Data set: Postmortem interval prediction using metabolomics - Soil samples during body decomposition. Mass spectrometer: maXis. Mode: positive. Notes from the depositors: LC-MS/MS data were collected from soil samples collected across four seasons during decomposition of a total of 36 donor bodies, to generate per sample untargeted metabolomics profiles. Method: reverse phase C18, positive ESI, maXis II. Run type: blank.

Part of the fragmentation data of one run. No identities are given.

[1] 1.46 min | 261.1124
{"data": [
  {"mz": 254.9482, "intensity": 100.0},
  {"mz": 137.1228, "intensity": 87.7},
  {"mz": 160.9947, "intensity": 38.8}
]}

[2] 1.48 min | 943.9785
{"data": [
  {"mz": 943.9822, "intensity": 100.0},
  {"mz": 319.1706, "intensity": 10.0},
  {"mz": 658.0209, "intensity": 9.0},
  {"mz": 431.9479, "intensity": 7.8},
  {"mz": 345.2000, "intensity": 7.6},
  {"mz": 505.1372, "intensity": 6.9},
  {"mz": 901.9628, "intensity": 6.4},
  {"mz": 637.9762, "intensity": 6.1},
  {"mz": 789.9952, "intensity": 5.6},
  {"mz": 663.3871, "intensity": 5.5}
]}

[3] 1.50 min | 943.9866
{"data": [
  {"mz": 424.4173, "intensity": 100.0},
  {"mz": 543.9766, "intensity": 90.7},
  {"mz": 684.8745, "intensity": 81.3},
  {"mz": 685.2107, "intensity": 77.3},
  {"mz": 480.4998, "intensity": 73.3},
  {"mz": 677.8323, "intensity": 64.0},
  {"mz": 321.1884, "intensity": 60.0},
  {"mz": 901.9371, "intensity": 54.7},
  {"mz": 941.5181, "intensity": 53.3},
  {"mz": 901.9926, "intensity": 49.3}
]}

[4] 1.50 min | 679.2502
{"data": [
  {"mz": 365.1358, "intensity": 100.0},
  {"mz": 337.1039, "intensity": 69.8},
  {"mz": 366.1389, "intensity": 28.1},
  {"mz": 338.1107, "intensity": 8.4},
  {"mz": 367.1422, "intensity": 5.3},
  {"mz": 243.1049, "intensity": 3.4},
  {"mz": 339.0865, "intensity": 2.4},
  {"mz": 366.2104, "intensity": 2.2}
]}

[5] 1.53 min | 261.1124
{"data": [
  {"mz": 261.1128, "intensity": 100.0},
  {"mz": 232.9648, "intensity": 13.0},
  {"mz": 105.0342, "intensity": 11.7}
]}

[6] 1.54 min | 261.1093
{"data": [
  {"mz": 244.0786, "intensity": 100.0},
  {"mz": 235.0779, "intensity": 85.4},
  {"mz": 245.1007, "intensity": 83.3},
  {"mz": 243.2001, "intensity": 62.5},
  {"mz": 227.1374, "intensity": 31.2}
]}

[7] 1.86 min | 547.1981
{"data": [
  {"mz": 337.1075, "intensity": 100.0},
  {"mz": 338.1038, "intensity": 32.0},
  {"mz": 233.0771, "intensity": 12.7},
  {"mz": 338.0615, "intensity": 11.5},
  {"mz": 337.0238, "intensity": 9.2},
  {"mz": 149.0587, "intensity": 5.7},
  {"mz": 362.9508, "intensity": 5.3},
  {"mz": 235.0855, "intensity": 4.7},
  {"mz": 333.1508, "intensity": 4.6},
  {"mz": 417.1115, "intensity": 4.4}
]}

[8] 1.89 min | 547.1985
{"data": [
  {"mz": 337.1049, "intensity": 100.0},
  {"mz": 338.1114, "intensity": 20.4},
  {"mz": 233.0798, "intensity": 15.7},
  {"mz": 337.0156, "intensity": 10.6},
  {"mz": 365.0661, "intensity": 9.7},
  {"mz": 313.9400, "intensity": 8.6},
  {"mz": 175.9843, "intensity": 5.4},
  {"mz": 263.0948, "intensity": 5.3},
  {"mz": 278.9175, "intensity": 4.7},
  {"mz": 371.0740, "intensity": 4.5}
]}

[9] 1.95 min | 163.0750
{"data": [
  {"mz": 163.0725, "intensity": 100.0},
  {"mz": 105.0321, "intensity": 19.8},
  {"mz": 139.9857, "intensity": 12.5}
]}

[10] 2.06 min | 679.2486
{"data": [
  {"mz": 365.1347, "intensity": 100.0},
  {"mz": 337.1045, "intensity": 63.5},
  {"mz": 366.1421, "intensity": 21.2},
  {"mz": 338.1083, "intensity": 10.4},
  {"mz": 365.0565, "intensity": 5.1},
  {"mz": 367.1422, "intensity": 4.3}
]}

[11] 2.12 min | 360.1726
{"data": [
  {"mz": 163.0760, "intensity": 100.0},
  {"mz": 105.0327, "intensity": 15.0},
  {"mz": 164.0783, "intensity": 13.4},
  {"mz": 340.9926, "intensity": 8.3},
  {"mz": 162.9360, "intensity": 6.3},
  {"mz": 301.1147, "intensity": 5.7},
  {"mz": 339.1718, "intensity": 4.7},
  {"mz": 343.8775, "intensity": 4.3},
  {"mz": 339.2083, "intensity": 3.3}
]}

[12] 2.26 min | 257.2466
{"data": [
  {"mz": 257.2442, "intensity": 100.0},
  {"mz": 105.0082, "intensity": 24.9},
  {"mz": 217.0442, "intensity": 19.1},
  {"mz": 192.1595, "intensity": 17.5},
  {"mz": 241.1374, "intensity": 16.9},
  {"mz": 97.0968, "intensity": 16.1},
  {"mz": 117.0985, "intensity": 14.8},
  {"mz": 239.1730, "intensity": 13.7},
  {"mz": 250.9292, "intensity": 11.5},
  {"mz": 239.1474, "intensity": 10.1}
]}

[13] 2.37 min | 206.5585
{"data": [
  {"mz": 105.0317, "intensity": 100.0},
  {"mz": 204.0397, "intensity": 27.2},
  {"mz": 160.9699, "intensity": 15.5},
  {"mz": 202.0036, "intensity": 15.5},
  {"mz": 184.0006, "intensity": 12.5},
  {"mz": 186.9728, "intensity": 7.2}
]}

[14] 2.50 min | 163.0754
{"data": [
  {"mz": 163.0716, "intensity": 100.0},
  {"mz": 105.0346, "intensity": 21.7},
  {"mz": 107.0758, "intensity": 11.4},
  {"mz": 105.0137, "intensity": 4.4}
]}

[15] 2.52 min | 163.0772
{"data": [
  {"mz": 163.0739, "intensity": 100.0},
  {"mz": 105.0347, "intensity": 29.2},
  {"mz": 145.0253, "intensity": 10.7}
]}

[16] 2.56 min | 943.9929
{"data": [
  {"mz": 943.9968, "intensity": 100.0},
  {"mz": 623.7128, "intensity": 10.6},
  {"mz": 337.1043, "intensity": 9.8},
  {"mz": 365.1422, "intensity": 6.5},
  {"mz": 365.0825, "intensity": 6.3},
  {"mz": 893.0767, "intensity": 6.0},
  {"mz": 941.9756, "intensity": 5.9},
  {"mz": 451.2164, "intensity": 5.8},
  {"mz": 577.1040, "intensity": 5.5},
  {"mz": 95.0090, "intensity": 4.9}
]}

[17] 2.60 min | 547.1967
{"data": [
  {"mz": 337.1031, "intensity": 100.0},
  {"mz": 338.0956, "intensity": 28.9},
  {"mz": 234.0891, "intensity": 14.3},
  {"mz": 526.8809, "intensity": 6.3},
  {"mz": 336.9913, "intensity": 4.4},
  {"mz": 250.8999, "intensity": 4.3},
  {"mz": 202.9596, "intensity": 4.1},
  {"mz": 339.1195, "intensity": 4.0},
  {"mz": 233.0219, "intensity": 3.7},
  {"mz": 233.0785, "intensity": 3.7}
]}

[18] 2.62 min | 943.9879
{"data": [
  {"mz": 943.9918, "intensity": 100.0},
  {"mz": 677.9720, "intensity": 8.1},
  {"mz": 625.2548, "intensity": 7.7},
  {"mz": 901.9642, "intensity": 6.9},
  {"mz": 941.4497, "intensity": 6.9},
  {"mz": 902.0132, "intensity": 6.6},
  {"mz": 341.2180, "intensity": 5.5},
  {"mz": 606.2637, "intensity": 5.0},
  {"mz": 921.7634, "intensity": 4.2},
  {"mz": 458.0131, "intensity": 3.9}
]}

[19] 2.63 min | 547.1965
{"data": [
  {"mz": 337.1045, "intensity": 100.0},
  {"mz": 338.1091, "intensity": 26.4},
  {"mz": 233.0763, "intensity": 22.5},
  {"mz": 234.0832, "intensity": 7.9},
  {"mz": 338.0541, "intensity": 6.7},
  {"mz": 339.1021, "intensity": 6.3},
  {"mz": 338.9787, "intensity": 4.4},
  {"mz": 500.3152, "intensity": 4.1},
  {"mz": 469.0520, "intensity": 3.7},
  {"mz": 227.0813, "intensity": 3.6}
]}

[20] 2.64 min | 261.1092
{"data": [
  {"mz": 261.1061, "intensity": 100.0},
  {"mz": 161.1323, "intensity": 10.7},
  {"mz": 243.2147, "intensity": 8.6},
  {"mz": 237.0820, "intensity": 6.5},
  {"mz": 245.8958, "intensity": 2.9}
]}

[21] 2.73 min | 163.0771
{"data": [
  {"mz": 163.0785, "intensity": 100.0},
  {"mz": 141.9804, "intensity": 11.6},
  {"mz": 116.0018, "intensity": 11.0},
  {"mz": 105.0326, "intensity": 9.1},
  {"mz": 105.0159, "intensity": 8.9},
  {"mz": 122.0251, "intensity": 6.2}
]}

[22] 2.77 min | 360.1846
{"data": [
  {"mz": 163.0722, "intensity": 100.0},
  {"mz": 164.0760, "intensity": 12.6},
  {"mz": 343.1565, "intensity": 10.1},
  {"mz": 163.0431, "intensity": 9.2},
  {"mz": 339.1917, "intensity": 8.9},
  {"mz": 164.0485, "intensity": 7.0},
  {"mz": 337.2068, "intensity": 6.7},
  {"mz": 342.1840, "intensity": 6.1},
  {"mz": 240.8781, "intensity": 4.8},
  {"mz": 355.2514, "intensity": 3.7}
]}

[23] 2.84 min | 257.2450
{"data": [
  {"mz": 96.0891, "intensity": 100.0},
  {"mz": 215.0408, "intensity": 93.1},
  {"mz": 223.1087, "intensity": 93.1},
  {"mz": 189.0881, "intensity": 79.3},
  {"mz": 105.0331, "intensity": 77.6},
  {"mz": 112.1190, "intensity": 75.9},
  {"mz": 212.9734, "intensity": 65.5},
  {"mz": 227.1342, "intensity": 62.1},
  {"mz": 83.0751, "intensity": 50.0}
]}

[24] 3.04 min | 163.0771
{"data": [
  {"mz": 163.0756, "intensity": 100.0},
  {"mz": 105.0365, "intensity": 38.5},
  {"mz": 151.0625, "intensity": 17.7},
  {"mz": 144.1094, "intensity": 14.7},
  {"mz": 106.0361, "intensity": 6.5}
]}

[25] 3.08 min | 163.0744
{"data": [
  {"mz": 163.0727, "intensity": 100.0},
  {"mz": 105.0322, "intensity": 69.7},
  {"mz": 105.0088, "intensity": 15.1},
  {"mz": 107.0726, "intensity": 14.4}
]}

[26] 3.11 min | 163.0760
{"data": [
  {"mz": 105.0307, "intensity": 100.0},
  {"mz": 106.0301, "intensity": 29.7},
  {"mz": 126.1019, "intensity": 11.6}
]}

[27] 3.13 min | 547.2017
{"data": [
  {"mz": 337.0989, "intensity": 100.0},
  {"mz": 338.0968, "intensity": 30.8},
  {"mz": 233.0745, "intensity": 19.7},
  {"mz": 337.0270, "intensity": 7.6},
  {"mz": 313.2016, "intensity": 7.2},
  {"mz": 339.0535, "intensity": 6.8},
  {"mz": 253.9956, "intensity": 6.6},
  {"mz": 319.9035, "intensity": 6.5},
  {"mz": 133.9711, "intensity": 6.0},
  {"mz": 216.9478, "intensity": 5.9}
]}

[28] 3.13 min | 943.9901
{"data": [
  {"mz": 943.9827, "intensity": 100.0},
  {"mz": 469.0713, "intensity": 13.5},
  {"mz": 377.2560, "intensity": 13.4},
  {"mz": 521.9519, "intensity": 10.6},
  {"mz": 772.0233, "intensity": 9.8},
  {"mz": 459.3143, "intensity": 8.8},
  {"mz": 248.9078, "intensity": 8.5},
  {"mz": 838.2783, "intensity": 8.2},
  {"mz": 319.9211, "intensity": 7.8},
  {"mz": 424.4547, "intensity": 7.8}
]}

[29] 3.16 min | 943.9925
{"data": [
  {"mz": 944.0043, "intensity": 100.0},
  {"mz": 417.8928, "intensity": 13.9},
  {"mz": 926.9493, "intensity": 13.0},
  {"mz": 472.9194, "intensity": 12.6},
  {"mz": 620.9694, "intensity": 12.2},
  {"mz": 433.9456, "intensity": 12.0},
  {"mz": 399.8613, "intensity": 11.3},
  {"mz": 591.0027, "intensity": 10.9},
  {"mz": 366.1164, "intensity": 10.3},
  {"mz": 785.9473, "intensity": 9.8}
]}

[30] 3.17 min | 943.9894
{"data": [
  {"mz": 944.0024, "intensity": 100.0},
  {"mz": 657.8970, "intensity": 21.3},
  {"mz": 491.2000, "intensity": 15.4},
  {"mz": 228.9834, "intensity": 11.7},
  {"mz": 337.1122, "intensity": 10.7},
  {"mz": 628.0472, "intensity": 10.7},
  {"mz": 432.1259, "intensity": 10.2},
  {"mz": 365.9186, "intensity": 9.2},
  {"mz": 366.1232, "intensity": 9.0},
  {"mz": 656.1318, "intensity": 9.0}
]}

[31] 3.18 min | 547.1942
{"data": [
  {"mz": 337.1031, "intensity": 100.0},
  {"mz": 338.1101, "intensity": 13.1},
  {"mz": 233.0748, "intensity": 11.1},
  {"mz": 339.0997, "intensity": 5.6},
  {"mz": 234.0897, "intensity": 3.3},
  {"mz": 160.9789, "intensity": 3.0},
  {"mz": 403.2788, "intensity": 3.0},
  {"mz": 505.2254, "intensity": 2.7},
  {"mz": 313.1315, "intensity": 2.6},
  {"mz": 337.2372, "intensity": 2.6}
]}

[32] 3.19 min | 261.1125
{"data": [
  {"mz": 261.1090, "intensity": 100.0},
  {"mz": 227.0883, "intensity": 5.1}
]}

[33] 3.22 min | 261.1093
{"data": [
  {"mz": 105.0360, "intensity": 100.0},
  {"mz": 244.1601, "intensity": 68.1},
  {"mz": 125.0971, "intensity": 66.6},
  {"mz": 237.9488, "intensity": 20.3}
]}

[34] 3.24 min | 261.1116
{"data": [
  {"mz": 247.0413, "intensity": 100.0},
  {"mz": 114.9126, "intensity": 80.6},
  {"mz": 234.1772, "intensity": 79.0},
  {"mz": 194.9325, "intensity": 67.7},
  {"mz": 221.0718, "intensity": 66.1},
  {"mz": 193.1400, "intensity": 62.9},
  {"mz": 203.0617, "intensity": 61.3}
]}

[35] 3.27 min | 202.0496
{"data": [
  {"mz": 202.0528, "intensity": 100.0},
  {"mz": 200.1026, "intensity": 31.7},
  {"mz": 99.0378, "intensity": 24.7},
  {"mz": 187.9752, "intensity": 17.6},
  {"mz": 95.0803, "intensity": 4.8}
]}

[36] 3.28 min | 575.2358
{"data": [
  {"mz": 365.1390, "intensity": 100.0},
  {"mz": 337.0991, "intensity": 38.7},
  {"mz": 261.1151, "intensity": 30.7},
  {"mz": 366.1404, "intensity": 23.1},
  {"mz": 338.1032, "intensity": 18.6},
  {"mz": 485.1383, "intensity": 9.3},
  {"mz": 365.0674, "intensity": 8.2},
  {"mz": 554.2124, "intensity": 7.7},
  {"mz": 337.0382, "intensity": 7.6},
  {"mz": 408.0663, "intensity": 7.6}
]}

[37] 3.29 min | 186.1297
{"data": [
  {"mz": 163.1168, "intensity": 100.0},
  {"mz": 181.1264, "intensity": 22.6},
  {"mz": 163.0041, "intensity": 10.1},
  {"mz": 145.0722, "intensity": 8.6},
  {"mz": 163.0868, "intensity": 7.3},
  {"mz": 153.9568, "intensity": 6.4},
  {"mz": 166.0657, "intensity": 6.4},
  {"mz": 127.0867, "intensity": 6.2},
  {"mz": 164.0991, "intensity": 6.2},
  {"mz": 149.1475, "intensity": 5.6}
]}

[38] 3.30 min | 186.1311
{"data": [
  {"mz": 163.1127, "intensity": 100.0},
  {"mz": 186.1316, "intensity": 95.3},
  {"mz": 181.1257, "intensity": 36.8},
  {"mz": 182.1273, "intensity": 12.4},
  {"mz": 144.1402, "intensity": 9.8},
  {"mz": 107.0566, "intensity": 9.5},
  {"mz": 181.1027, "intensity": 9.4},
  {"mz": 105.0243, "intensity": 8.9},
  {"mz": 180.0949, "intensity": 8.6},
  {"mz": 162.0971, "intensity": 8.0}
]}

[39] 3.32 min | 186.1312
{"data": [
  {"mz": 163.1136, "intensity": 100.0},
  {"mz": 186.1293, "intensity": 65.2},
  {"mz": 164.1213, "intensity": 16.4},
  {"mz": 145.1046, "intensity": 14.2},
  {"mz": 99.0637, "intensity": 13.9},
  {"mz": 145.0838, "intensity": 11.4},
  {"mz": 78.9743, "intensity": 11.0},
  {"mz": 182.1274, "intensity": 11.0},
  {"mz": 163.0443, "intensity": 10.8},
  {"mz": 127.0920, "intensity": 10.5}
]}

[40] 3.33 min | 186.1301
{"data": [
  {"mz": 186.1319, "intensity": 100.0},
  {"mz": 163.1133, "intensity": 93.0},
  {"mz": 181.1220, "intensity": 34.4},
  {"mz": 164.1201, "intensity": 18.1},
  {"mz": 99.0642, "intensity": 12.0},
  {"mz": 179.1224, "intensity": 10.6},
  {"mz": 167.1201, "intensity": 9.5},
  {"mz": 182.1121, "intensity": 9.1},
  {"mz": 145.1089, "intensity": 8.5},
  {"mz": 181.0820, "intensity": 7.6}
]}

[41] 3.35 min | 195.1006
{"data": [
  {"mz": 195.1023, "intensity": 100.0},
  {"mz": 105.0403, "intensity": 28.9}
]}

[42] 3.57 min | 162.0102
{"data": [
  {"mz": 105.0330, "intensity": 100.0},
  {"mz": 126.0404, "intensity": 39.5},
  {"mz": 135.0831, "intensity": 36.3},
  {"mz": 127.0410, "intensity": 21.0}
]}

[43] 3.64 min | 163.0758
{"data": [
  {"mz": 163.0787, "intensity": 100.0},
  {"mz": 105.0326, "intensity": 13.0},
  {"mz": 139.9860, "intensity": 10.1},
  {"mz": 126.1025, "intensity": 9.2}
]}

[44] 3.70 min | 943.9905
{"data": [
  {"mz": 943.9821, "intensity": 100.0},
  {"mz": 233.0803, "intensity": 9.7},
  {"mz": 849.1318, "intensity": 9.7},
  {"mz": 580.0811, "intensity": 8.5},
  {"mz": 482.2950, "intensity": 8.4},
  {"mz": 320.9878, "intensity": 7.4},
  {"mz": 514.1343, "intensity": 7.3},
  {"mz": 642.3830, "intensity": 7.0},
  {"mz": 486.1494, "intensity": 6.5},
  {"mz": 770.2355, "intensity": 6.4}
]}

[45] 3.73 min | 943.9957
{"data": [
  {"mz": 944.0042, "intensity": 100.0},
  {"mz": 319.0693, "intensity": 30.2},
  {"mz": 733.5286, "intensity": 28.8},
  {"mz": 480.4951, "intensity": 22.6},
  {"mz": 185.0786, "intensity": 20.1},
  {"mz": 519.1954, "intensity": 18.4},
  {"mz": 555.8022, "intensity": 14.0},
  {"mz": 667.2502, "intensity": 13.4},
  {"mz": 699.8688, "intensity": 13.4},
  {"mz": 337.1025, "intensity": 12.3}
]}

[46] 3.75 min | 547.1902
{"data": [
  {"mz": 337.1050, "intensity": 100.0},
  {"mz": 338.1108, "intensity": 10.4},
  {"mz": 338.0861, "intensity": 10.2},
  {"mz": 233.0770, "intensity": 8.7},
  {"mz": 234.0844, "intensity": 6.0},
  {"mz": 130.1288, "intensity": 4.1},
  {"mz": 164.0904, "intensity": 3.6},
  {"mz": 339.1158, "intensity": 3.4},
  {"mz": 216.9666, "intensity": 3.4},
  {"mz": 80.9344, "intensity": 3.2}
]}

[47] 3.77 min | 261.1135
{"data": [
  {"mz": 261.1154, "intensity": 100.0},
  {"mz": 207.0316, "intensity": 21.7},
  {"mz": 237.0884, "intensity": 21.0},
  {"mz": 163.1209, "intensity": 16.6},
  {"mz": 238.0568, "intensity": 14.6},
  {"mz": 253.0531, "intensity": 11.1},
  {"mz": 216.1474, "intensity": 8.3},
  {"mz": 161.0742, "intensity": 5.1}
]}

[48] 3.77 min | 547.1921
{"data": [
  {"mz": 337.1024, "intensity": 100.0},
  {"mz": 338.1064, "intensity": 29.5},
  {"mz": 233.0835, "intensity": 14.3},
  {"mz": 338.0652, "intensity": 11.1},
  {"mz": 476.5388, "intensity": 4.4},
  {"mz": 341.0876, "intensity": 4.1},
  {"mz": 376.1652, "intensity": 3.9},
  {"mz": 337.0070, "intensity": 3.5},
  {"mz": 234.0782, "intensity": 3.4},
  {"mz": 538.5052, "intensity": 3.4}
]}

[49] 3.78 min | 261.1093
{"data": [
  {"mz": 261.1059, "intensity": 100.0},
  {"mz": 146.0747, "intensity": 11.1},
  {"mz": 162.0928, "intensity": 9.7},
  {"mz": 183.1135, "intensity": 9.1},
  {"mz": 225.0466, "intensity": 8.8},
  {"mz": 239.1247, "intensity": 6.9}
]}

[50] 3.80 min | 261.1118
{"data": [
  {"mz": 261.1138, "intensity": 100.0},
  {"mz": 259.1524, "intensity": 11.7},
  {"mz": 219.0014, "intensity": 11.3},
  {"mz": 215.0142, "intensity": 7.9},
  {"mz": 256.1169, "intensity": 7.7},
  {"mz": 237.1485, "intensity": 6.6}
]}

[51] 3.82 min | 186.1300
{"data": [
  {"mz": 186.1331, "intensity": 100.0},
  {"mz": 163.1124, "intensity": 89.1},
  {"mz": 181.1270, "intensity": 47.1},
  {"mz": 164.1176, "intensity": 9.5},
  {"mz": 127.0949, "intensity": 7.6},
  {"mz": 145.1065, "intensity": 5.9},
  {"mz": 164.1012, "intensity": 5.7},
  {"mz": 164.0785, "intensity": 5.1},
  {"mz": 181.9505, "intensity": 4.9},
  {"mz": 75.0262, "intensity": 4.0}
]}

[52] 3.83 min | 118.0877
{"data": [
  {"mz": 118.0870, "intensity": 100.0},
  {"mz": 115.0601, "intensity": 20.8}
]}

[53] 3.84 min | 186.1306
{"data": [
  {"mz": 186.1309, "intensity": 100.0},
  {"mz": 163.1155, "intensity": 94.7},
  {"mz": 181.1262, "intensity": 35.1},
  {"mz": 164.1193, "intensity": 22.9},
  {"mz": 145.1031, "intensity": 17.5},
  {"mz": 127.0919, "intensity": 9.8},
  {"mz": 77.0056, "intensity": 6.7},
  {"mz": 135.0877, "intensity": 6.2},
  {"mz": 169.0819, "intensity": 5.7},
  {"mz": 97.0650, "intensity": 5.6}
]}

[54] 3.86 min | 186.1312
{"data": [
  {"mz": 186.1331, "intensity": 100.0},
  {"mz": 163.1145, "intensity": 67.2},
  {"mz": 181.1270, "intensity": 21.4},
  {"mz": 145.1081, "intensity": 14.6},
  {"mz": 163.0787, "intensity": 14.2},
  {"mz": 164.1190, "intensity": 9.0},
  {"mz": 127.0904, "intensity": 7.8},
  {"mz": 182.1293, "intensity": 7.7},
  {"mz": 162.1071, "intensity": 5.8},
  {"mz": 128.1010, "intensity": 5.6}
]}

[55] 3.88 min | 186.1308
{"data": [
  {"mz": 163.1160, "intensity": 100.0},
  {"mz": 186.1304, "intensity": 97.4},
  {"mz": 181.1277, "intensity": 30.6},
  {"mz": 164.1181, "intensity": 9.5},
  {"mz": 145.1030, "intensity": 5.3},
  {"mz": 175.1406, "intensity": 3.5},
  {"mz": 181.0733, "intensity": 3.1},
  {"mz": 165.0917, "intensity": 3.0},
  {"mz": 127.1038, "intensity": 2.9},
  {"mz": 163.0718, "intensity": 2.8}
]}

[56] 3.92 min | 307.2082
{"data": [
  {"mz": 305.2512, "intensity": 100.0},
  {"mz": 183.0940, "intensity": 52.3},
  {"mz": 235.0369, "intensity": 50.4},
  {"mz": 223.1172, "intensity": 48.6},
  {"mz": 241.0898, "intensity": 47.7},
  {"mz": 172.0071, "intensity": 42.2},
  {"mz": 221.9711, "intensity": 40.4},
  {"mz": 171.0100, "intensity": 35.8},
  {"mz": 205.1023, "intensity": 35.8},
  {"mz": 251.0774, "intensity": 35.8}
]}

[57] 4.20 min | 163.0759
{"data": [
  {"mz": 163.0723, "intensity": 100.0},
  {"mz": 105.0339, "intensity": 41.9},
  {"mz": 106.0313, "intensity": 15.8}
]}

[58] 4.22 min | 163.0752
{"data": [
  {"mz": 163.0766, "intensity": 100.0},
  {"mz": 105.0329, "intensity": 21.5}
]}

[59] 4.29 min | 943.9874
{"data": [
  {"mz": 943.9935, "intensity": 100.0},
  {"mz": 629.1417, "intensity": 13.6},
  {"mz": 107.0483, "intensity": 13.1},
  {"mz": 519.2723, "intensity": 12.0},
  {"mz": 187.1140, "intensity": 11.5},
  {"mz": 825.2132, "intensity": 11.0},
  {"mz": 337.0939, "intensity": 9.7},
  {"mz": 441.0508, "intensity": 8.7},
  {"mz": 940.5377, "intensity": 8.0},
  {"mz": 940.8507, "intensity": 8.0}
]}

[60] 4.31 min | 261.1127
{"data": [
  {"mz": 261.1091, "intensity": 100.0},
  {"mz": 172.0900, "intensity": 25.6},
  {"mz": 113.0864, "intensity": 21.4}
]}
